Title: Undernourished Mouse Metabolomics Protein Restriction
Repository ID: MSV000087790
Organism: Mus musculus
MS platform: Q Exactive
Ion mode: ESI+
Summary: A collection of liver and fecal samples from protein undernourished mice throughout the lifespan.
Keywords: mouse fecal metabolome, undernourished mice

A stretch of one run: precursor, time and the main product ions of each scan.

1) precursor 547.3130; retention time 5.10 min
- large: 126.0237 387.2589 494.2644 512.2746
- medium: 67.0552 79.0554 81.0710 91.0554 93.0712 95.0869 105.0714 107.0870 108.0129 109.1029 119.0874 121.1032 131.0873 133.1032 135.1187 143.0871 145.1035 147.1190 157.1034 159.1192 171.1194 185.1352 197.1358 199.1509 208.0670 305.2311 323.2419 466.2696 476.2521
- small: 169.1035 351.2369 448.2559

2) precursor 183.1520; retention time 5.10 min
- large: 72.0818
- medium: 57.0709 113.9653 156.1405
- small: 55.0552 56.9432 72.9381 97.9700 100.0771 123.0822 131.9762

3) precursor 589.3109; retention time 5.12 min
- large: 343.1697 589.3085
- medium: 136.0777 164.0729 180.1045 211.1258 225.1414 464.2246 465.2325
- small: 269.1330 283.1498 299.1428 346.1955 467.2484

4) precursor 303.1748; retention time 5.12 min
- large: 124.0775 180.1044
- medium: 120.0829 121.0904 138.0934 257.1323 303.1738
- small: 79.0552 96.0820 137.0618 162.0934 229.1361 285.1264

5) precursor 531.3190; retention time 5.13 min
- large: 126.0237 478.2673
- medium: 55.0551 67.0554 79.0552 81.0706 85.0661 91.0555 93.0709 95.0867 105.0712 107.0870 108.0128 109.1033 117.0716 119.0874 131.0873 133.1022 143.0870 145.1028 147.1193 157.1035 159.1185 208.0660 209.1364 335.2416 353.2509 496.2778 514.2894
- small: 125.9774 139.0772 163.1135

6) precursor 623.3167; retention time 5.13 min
- large: 124.0773 126.0931 136.0776 148.0777 164.0728 182.0838 273.1639 301.1584
- medium: 106.0666 111.9713 138.0932 166.0884 180.1047 184.0991 247.1623 289.1579 292.1156 299.1427 303.1746 306.3082 307.1694 317.1511 410.0425 605.3040

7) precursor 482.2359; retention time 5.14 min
- large: 359.1649
- medium: 110.0620 124.0772 152.0726 166.0887 180.1046 197.1100 269.1314 271.1485 299.1430 330.1601 331.1695 358.1576 482.2322
- small: 81.0709 94.0665 108.0824 120.0826 135.0698 136.0776 164.0730 178.0888 194.0837 198.1182 211.1263 212.1330 225.1053 226.1129 253.1365 270.1387 285.1259 289.1586 301.1577 313.1591 341.1554 454.2420

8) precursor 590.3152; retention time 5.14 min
- large: 136.0777 343.1695 344.1723
- medium: 164.0730 180.1044 211.1254 225.1411 343.1275 590.3126
- small: 63.9810 81.0712 82.8955 89.9412 127.1507 283.1491 297.1282 465.2269 551.5612

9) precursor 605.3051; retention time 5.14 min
- large: 180.1043 301.1590 315.1378
- medium: 50.9095 71.9522 81.0591 94.0666 120.0825 122.0618 124.0777 136.0772 138.0934 164.0729 241.1365 257.1323 287.1437 299.1440 357.1856 482.2335
- small: 66.8892

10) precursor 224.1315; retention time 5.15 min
- large: 93.0712 165.0570 224.1312
- medium: 58.0662 60.0819 77.0395 79.0553 91.0555 95.0506 113.9654 119.0508 121.0665
- small: 52.9875 53.0395 96.0678 97.9698 103.0555 105.0463 141.9609 159.9715 177.9581 200.9756

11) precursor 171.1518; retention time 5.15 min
- large: 72.0454 83.0868 89.0721 171.1517
- medium: 55.0553 100.1135 130.9682 148.9787
- small: 61.0346 107.0503 109.1027 134.9228

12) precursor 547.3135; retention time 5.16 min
- large: 126.0238 387.2568 512.2748
- medium: 67.0551 69.0707 79.0553 81.0710 93.0713 95.0869 105.0350 105.0714 107.0870 108.0127 109.1027 117.8690 119.0872 121.1029 131.0873 133.1034 135.1191 145.1030 147.1187 157.1029 159.1193 185.1361 197.1348 222.1299 323.2371 476.2520 494.2619 497.8953
- small: 100.8895 109.0660 128.0629 189.8646
